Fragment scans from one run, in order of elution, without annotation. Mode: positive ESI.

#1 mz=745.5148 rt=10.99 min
strong (>30%): 115.0742 175.1330 447.2941 505.3347 607.4039 665.4421 679.4595 723.4875 741.0140 745.5153

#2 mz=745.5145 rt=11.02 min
strong (>30%): 117.0913 447.2943 505.3341 549.3620 563.3766 607.4026 621.4160 665.4427 679.4615 745.5182

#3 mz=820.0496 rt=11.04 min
strong (>30%): 818.3116 820.0514
medium (5-30%): 175.1324 549.3605 563.3768 607.4017 621.4155 665.4408 817.3203 817.5735

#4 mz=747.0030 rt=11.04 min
strong (>30%): 505.3344 549.3635 607.4025 621.4172 665.4467 723.4839 737.4953 747.0049
medium (5-30%): 447.2928 563.3767

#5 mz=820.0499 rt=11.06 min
strong (>30%): 818.3141 820.0526
medium (5-30%): 103.0765 607.4063 651.4287 679.4596 709.4715 723.4857 817.3189 817.5687

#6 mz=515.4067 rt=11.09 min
strong (>30%): 193.1213 237.1097 515.4077
medium (5-30%): 127.1095 194.1225 238.1149 239.1179 318.7842 471.7990

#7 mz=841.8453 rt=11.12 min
strong (>30%): 115.0762 117.0920 161.1188 491.3200 607.4023 651.4283 709.4756 767.5143 781.5277 839.5763

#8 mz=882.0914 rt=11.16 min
strong (>30%): 117.0910 767.5089 845.3124 880.3531 882.0908
medium (5-30%): 150.0954 447.2904 723.4799 781.5272 825.5536

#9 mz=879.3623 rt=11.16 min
strong (>30%): 115.0756 175.1345 563.3699 593.3873 651.4258 665.4423 695.4542 753.4953 845.5701 879.3678

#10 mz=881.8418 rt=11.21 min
strong (>30%): 881.8436
medium (5-30%): 175.1338 549.3568 593.3833 606.3904 607.4024 767.5115 869.5787 879.6160 879.8652

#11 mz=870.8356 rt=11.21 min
strong (>30%): 117.0913 533.2539 592.2662 593.2750 594.2794 709.4662 723.4879 868.3531 870.8373
medium (5-30%): 767.5087

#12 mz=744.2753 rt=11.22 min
strong (>30%): 117.0903 447.2909 505.3331 563.3743 621.4180 665.4457 679.4567 723.4819 741.2679 741.5136

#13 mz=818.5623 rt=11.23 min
strong (>30%): 175.1328 549.3571 607.3998 818.5642
medium (5-30%): 115.0755 621.4199 651.4263 723.4862 724.4880 767.5118

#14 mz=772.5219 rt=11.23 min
strong (>30%): 621.4239 772.5236
medium (5-30%): 175.1331 491.3190 505.3372 563.3798 607.4039 679.4620 723.4869 768.5182

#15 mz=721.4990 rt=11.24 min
strong (>30%): 685.4387 721.5033
medium (5-30%): 389.2511 495.2643 505.3338 563.3724 607.4016 621.4287 663.4529 665.4525

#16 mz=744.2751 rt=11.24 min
strong (>30%): 117.0925 175.1329 447.2931 505.3314 549.3614 563.3786 607.4049 621.4200 679.4601 723.4861

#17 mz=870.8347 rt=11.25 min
strong (>30%): 117.0921 533.2482 563.3736 593.2765 665.4418 768.5126 825.5468 856.3245 867.5876 870.8373

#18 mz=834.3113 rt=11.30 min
strong (>30%): 103.0760 117.0913 593.3848 665.4422 723.4887 767.5115 819.7990 820.0442 831.0615 834.3115

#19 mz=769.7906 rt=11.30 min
strong (>30%): 117.0904 175.1348 491.3211 505.3357 549.3618 563.3759 621.4188 665.4445 767.0253 767.5134

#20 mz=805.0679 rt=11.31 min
strong (>30%): 175.1332 549.3600 607.4054 621.4207 665.4449 709.4683 723.4890 767.5115 781.5294 803.5414

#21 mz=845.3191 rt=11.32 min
strong (>30%): 845.3217
medium (5-30%): 117.0908 607.4034 651.4314 665.4472 723.4846 842.5881 842.8369 843.0952 843.3412

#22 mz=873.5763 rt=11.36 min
strong (>30%): 593.2740 871.5731
medium (5-30%): 533.2551 592.2676 594.2767 870.5860 870.8469 871.0806 871.3337 873.5768

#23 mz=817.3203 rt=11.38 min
strong (>30%): 117.0907 179.1188 389.2497 505.3305 607.3967 621.4140 665.4407 709.4666 781.5298 817.3238

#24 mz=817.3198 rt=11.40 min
strong (>30%): 117.0910 175.1328 491.3171 505.3292 549.3624 555.3596 607.3984 665.4472 679.4632 817.3198

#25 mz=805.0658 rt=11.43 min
strong (>30%): 175.1322 179.1150 233.1763 491.3210 549.3597 563.3745 607.4001 665.4449 709.4720 781.5289

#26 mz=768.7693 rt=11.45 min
strong (>30%): 186.1250 505.3350 549.3607 563.3783 621.4207 665.4445 679.4642 723.4886 737.4994 768.7648

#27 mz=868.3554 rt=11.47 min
strong (>30%): 592.2715 593.2762 594.2773 607.4000 665.4478 723.4865 767.5150
medium (5-30%): 147.1026 175.1330 868.3495

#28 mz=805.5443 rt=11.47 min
strong (>30%): 117.0911 175.1338 447.2935 505.3348 549.3626 607.4028 651.4266 665.4435 767.5129 805.5441

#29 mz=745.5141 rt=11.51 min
strong (>30%): 117.0911 491.3182 505.3355 563.3762 564.3758 607.4026 665.4458 679.4601 723.4873 745.5204

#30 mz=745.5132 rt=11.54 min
strong (>30%): 117.0921 447.2897 563.3745 607.4056 665.4487 679.4556 709.4689 723.4867 737.4968 745.5119

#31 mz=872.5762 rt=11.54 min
strong (>30%): 533.2530 592.2659 593.2744 594.2767 870.5815 870.8349 872.5751
medium (5-30%): 709.4715 869.5931 869.8454

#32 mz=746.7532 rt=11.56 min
strong (>30%): 746.7545
medium (5-30%): 389.2515 447.2927 491.3204 549.3600 563.3763 607.4075 621.4180 679.4580 723.4838

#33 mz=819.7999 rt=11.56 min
strong (>30%): 505.3363 723.4844 819.8024
medium (5-30%): 491.3230 593.3860 665.4420 737.5037 753.4849 814.5515 817.0820

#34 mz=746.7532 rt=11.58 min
strong (>30%): 746.7560
medium (5-30%): 389.2529 505.3351 549.3649 563.3746 607.4030 608.4055 621.4185 665.4479 679.4586

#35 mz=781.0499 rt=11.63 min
strong (>30%): 173.1151 505.3372 549.3604 563.3798 607.4030 621.4230 665.4442 679.4639 723.4910 777.7872

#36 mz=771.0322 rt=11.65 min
strong (>30%): 117.0906 505.3356 549.3566 563.3775 607.4037 665.4488 768.5168 768.7646 769.0195 771.0352

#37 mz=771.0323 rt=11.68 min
strong (>30%): 505.3350 563.3779 621.4179 665.4434 679.4606 723.4842 768.5165 768.7625 769.0190 771.0336

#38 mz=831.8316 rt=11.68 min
strong (>30%): 117.0899 219.1597 491.3165 607.4022 621.4150 651.4240 665.4444 723.4859 830.3248 831.8433

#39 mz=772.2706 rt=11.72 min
strong (>30%): 772.2726
medium (5-30%): 117.0907 505.3340 563.3754 607.4016 621.4180 665.4453 723.4856 767.5121 769.0146

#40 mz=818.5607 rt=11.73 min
strong (>30%): 117.0908 161.1182 173.1172 563.3753 665.4470 767.5096 818.5615
medium (5-30%): 505.3340 649.4250 651.4294

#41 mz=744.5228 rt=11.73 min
strong (>30%): 447.2923 505.3369 563.3824 607.4017 621.4149 679.4605 723.4858 737.5004 741.2557 742.9878

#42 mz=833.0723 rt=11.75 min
strong (>30%): 117.0910 549.3574 607.3992 830.8113 831.0641 831.3149 833.0721
medium (5-30%): 651.4284 709.4739 767.5096

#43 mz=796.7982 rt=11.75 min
strong (>30%): 607.4036 621.4165 767.5136 781.5320 783.5244 783.7772 794.0376 794.2857 794.5350 794.7896

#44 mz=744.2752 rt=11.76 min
strong (>30%): 117.0901 433.2729 491.3169 505.3349 563.3760 564.3808 621.4184 665.4453 679.4586 723.4855

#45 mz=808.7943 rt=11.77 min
strong (>30%): 808.7973
medium (5-30%): 117.0912 447.2907 607.4059 621.4175 665.4442 709.4700 723.4870 806.3173 806.5687

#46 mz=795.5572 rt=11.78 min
strong (>30%): 115.0767 117.0911 389.2517 549.3603 563.3737 607.4026 665.4437 723.4828 793.3067 794.0302

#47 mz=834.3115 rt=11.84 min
strong (>30%): 834.3146
medium (5-30%): 175.1311 491.3154 504.3272 607.4042 651.4296 665.4460 767.5090 781.5396 830.8046

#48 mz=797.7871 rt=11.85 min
strong (>30%): 797.7879
medium (5-30%): 117.0907 607.4034 665.4498 723.4875 781.5312 783.5211 794.0231 794.2830 794.5360

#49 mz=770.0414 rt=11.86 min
strong (>30%): 489.3224 505.3345 563.3763 607.3997 621.4222 665.4430 666.4506 679.4583 723.4836 768.5095

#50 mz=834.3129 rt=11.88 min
strong (>30%): 834.3143
medium (5-30%): 491.3170 563.3768 607.4069 665.4451 781.5244 830.8060 831.3113 832.0848 832.3391

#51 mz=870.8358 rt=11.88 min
strong (>30%): 593.2740 868.6082 868.8583 870.8383
medium (5-30%): 607.4017 651.4279 709.4655 834.5607 868.1029 868.3547

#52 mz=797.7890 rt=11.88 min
strong (>30%): 549.3567 607.4050 794.2910 797.7895
medium (5-30%): 117.0916 175.1328 665.4458 723.4875 783.7748 794.5311

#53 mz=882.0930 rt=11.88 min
strong (>30%): 882.0992
medium (5-30%): 115.0745 117.0922 175.1316 563.3681 651.4305 767.5118 845.0742 845.5764 879.6125

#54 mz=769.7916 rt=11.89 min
strong (>30%): 389.2521 491.3240 563.3773 607.4026 621.4158 665.4485 723.4857 737.5039 767.5187 769.7819

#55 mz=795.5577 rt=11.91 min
strong (>30%): 117.0910 233.1750 549.3561 563.3727 607.4015 665.4450 666.4402 723.4845 781.5303 794.0286

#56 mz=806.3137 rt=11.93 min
strong (>30%): 433.2773 505.3353 563.3757 607.4003 621.4180 665.4415 679.4571 723.4822 803.2977 806.3112

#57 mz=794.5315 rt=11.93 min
strong (>30%): 117.0903 175.1324 389.2491 505.3352 665.4399 679.4550 723.4811 781.5256 792.7889 794.5319

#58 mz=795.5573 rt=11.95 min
strong (>30%): 117.0916 505.3344 549.3577 563.3729 607.4017 621.4195 665.4457 679.4540 793.0392 794.0381

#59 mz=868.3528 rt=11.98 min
strong (>30%): 117.0915 433.2783 607.4012 621.4114 651.4287 709.4728 723.4842 753.4924 767.5092 781.5300

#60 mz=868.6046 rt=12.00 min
strong (>30%): 115.0737 117.0914 549.3618 593.3847 651.4336 665.4456 709.4686 811.5393 825.5623 868.6115

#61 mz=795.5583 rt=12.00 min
strong (>30%): 117.0924 607.4003 621.4159 651.4241 665.4438 723.4913 781.5260 793.0460 793.5464 794.0370

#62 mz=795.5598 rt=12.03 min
strong (>30%): 117.0924 175.1337 549.3610 563.3770 607.4051 723.4827 767.5146 793.0466 793.2936 794.0344

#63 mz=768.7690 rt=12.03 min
strong (>30%): 233.1764 447.2958 505.3358 563.3756 607.4013 621.4222 665.4426 679.4573 723.4888 737.5030

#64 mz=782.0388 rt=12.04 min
strong (>30%): 117.0891 389.2585 549.3541 607.4033 665.4469 709.4670 723.4878 779.7770 780.5275 782.0361

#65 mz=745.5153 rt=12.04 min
strong (>30%): 389.2559 431.2779 447.2927 505.3348 563.3729 607.4075 665.4465 679.4601 723.4886 745.5164

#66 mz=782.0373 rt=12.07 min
strong (>30%): 115.0761 157.1213 175.1319 433.2843 505.3325 563.3807 621.4106 679.4595 780.3140 782.0396

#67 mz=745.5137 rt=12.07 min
strong (>30%): 117.0908 482.3116 491.3239 505.3337 563.3762 607.3979 621.4169 665.4370 679.4572 745.5197

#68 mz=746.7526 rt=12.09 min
strong (>30%): 746.7561
medium (5-30%): 117.0903 447.2917 505.3334 563.3740 607.3979 665.4431 679.4600 723.4814 743.2485

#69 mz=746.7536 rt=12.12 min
strong (>30%): 679.4598 746.7575
medium (5-30%): 117.0922 161.1192 447.2914 547.3635 607.4044 621.4172 622.4215 665.4367

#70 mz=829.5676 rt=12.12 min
strong (>30%): 117.0905 549.3611 593.3900 607.4028 665.4427 709.4689 808.7955 809.0515 809.3003 809.5526

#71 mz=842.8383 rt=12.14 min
strong (>30%): 117.0908 491.3125 549.3652 606.3953 665.4464 709.4713 723.4825 767.5139 840.0785 842.8465

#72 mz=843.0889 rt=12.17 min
strong (>30%): 175.1314 563.3705 621.4180 651.4271 665.4392 709.4774 723.4830 825.5597 840.0731 843.0948

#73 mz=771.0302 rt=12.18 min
strong (>30%): 549.3619 563.3776 607.4045 621.4209 665.4446 679.4645 723.4828 771.0308
medium (5-30%): 768.5139 769.0160

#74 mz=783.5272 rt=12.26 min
strong (>30%): 783.5313
medium (5-30%): 117.0921 175.1320 505.3307 549.3586 665.4395 679.4626 780.1188 781.5356 781.7954

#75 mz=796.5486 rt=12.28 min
strong (>30%): 549.3590 665.4462 794.0391 794.2844 794.7847 795.0419 796.5547
medium (5-30%): 607.4058 737.4998 794.5342

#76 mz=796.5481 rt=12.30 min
strong (>30%): 447.2914 607.4047 723.4872 794.0378 794.2888 794.5344 796.5489
medium (5-30%): 175.1342 549.3608 665.4470

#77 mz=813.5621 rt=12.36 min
strong (>30%): 813.5660
medium (5-30%): 535.2681 723.4777 772.2682 794.5318 797.7889 798.0372 809.0446 809.5424 809.7933

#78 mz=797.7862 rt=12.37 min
strong (>30%): 797.7869
medium (5-30%): 607.3997 665.4405 724.4884 794.2841 794.5354 794.7866 795.3069 795.5512 795.8152

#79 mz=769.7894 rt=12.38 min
strong (>30%): 389.2509 447.2920 505.3315 549.3600 563.3730 607.4017 621.4158 665.4418 679.4579 767.5178

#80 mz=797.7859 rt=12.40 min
strong (>30%): 797.7877
medium (5-30%): 447.2893 549.3588 665.4417 723.4833 783.2791 794.2808 794.5292 794.7839 795.5573

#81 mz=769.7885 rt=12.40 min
strong (>30%): 117.0900 175.1322 233.1767 549.3575 563.3763 607.3987 621.4100 723.4879 737.4996 767.5165

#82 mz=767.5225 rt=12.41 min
strong (>30%): 117.0925 175.1328 447.2878 491.3159 505.3284 549.3647 607.4054 621.4186 679.4589 723.4821

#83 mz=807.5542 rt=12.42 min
strong (>30%): 389.2503 607.4033 665.4446 805.2958 807.5549
medium (5-30%): 549.3567 563.3779 608.4053 621.4167 803.2973

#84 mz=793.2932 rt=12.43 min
strong (>30%): 505.3321 549.3598 563.3748 607.4022 621.4174 649.4221 651.4293 665.4435 679.4563 723.4894

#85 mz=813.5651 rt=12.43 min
strong (>30%): 813.5659
medium (5-30%): 535.2672 536.2723 772.2823 797.5298 797.7875 798.0375 798.2911 809.2972 809.7957

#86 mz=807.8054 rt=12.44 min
strong (>30%): 117.0923 549.3627 607.4022 665.4454 709.4743 723.4833 767.5107 803.2954 803.5393 807.8082

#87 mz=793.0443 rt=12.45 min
strong (>30%): 175.1317 491.3226 563.3757 607.4012 621.4164 665.4439 709.4653 767.5062 772.5226 781.5290

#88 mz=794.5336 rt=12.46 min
strong (>30%): 547.3618 549.3585 563.3762 607.4064 651.4301 665.4441 709.4725 723.4854 781.5304 794.5313

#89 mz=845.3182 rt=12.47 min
strong (>30%): 845.3183
medium (5-30%): 491.3219 651.4301 665.4482 709.4764 781.5358 808.5389 808.7923 809.0391 830.7983

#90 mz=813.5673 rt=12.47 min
strong (>30%): 535.2672 797.7917 798.0403 813.5674
medium (5-30%): 536.2744 797.5421 798.2858 809.2965 809.5428 810.0616

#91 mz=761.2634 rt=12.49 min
strong (>30%): 758.0052 761.2655
medium (5-30%): 563.3705 607.4000 679.4601 709.4746 737.5092 747.5017 757.7618 758.7816

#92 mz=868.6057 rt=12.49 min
strong (>30%): 593.2762 593.3847 607.4033 665.4471 695.4579 709.4717 825.5516 834.3199 834.5667 868.6049

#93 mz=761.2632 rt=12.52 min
strong (>30%): 761.2638
medium (5-30%): 447.2923 505.3365 563.3729 621.4216 723.4854 737.5071 758.0122 758.2588 759.7159

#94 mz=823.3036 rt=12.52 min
strong (>30%): 607.4058 808.7953 809.0429 809.2940 819.5480 819.8057 820.0476 820.3046 820.5535 823.3051

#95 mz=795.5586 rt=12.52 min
strong (>30%): 117.0905 491.3194 549.3600 563.3763 607.4033 621.4168 665.4452 723.4858 781.5281 795.5608

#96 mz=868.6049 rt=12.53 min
strong (>30%): 389.2460 491.3201 593.2758 709.4694 767.5075 825.5541 834.3110 834.5584 834.8168 868.6041

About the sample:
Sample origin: Cyanobacteria
Instrument: maXis
Project: Cyanobacteria Plate 32 33 34
Accession: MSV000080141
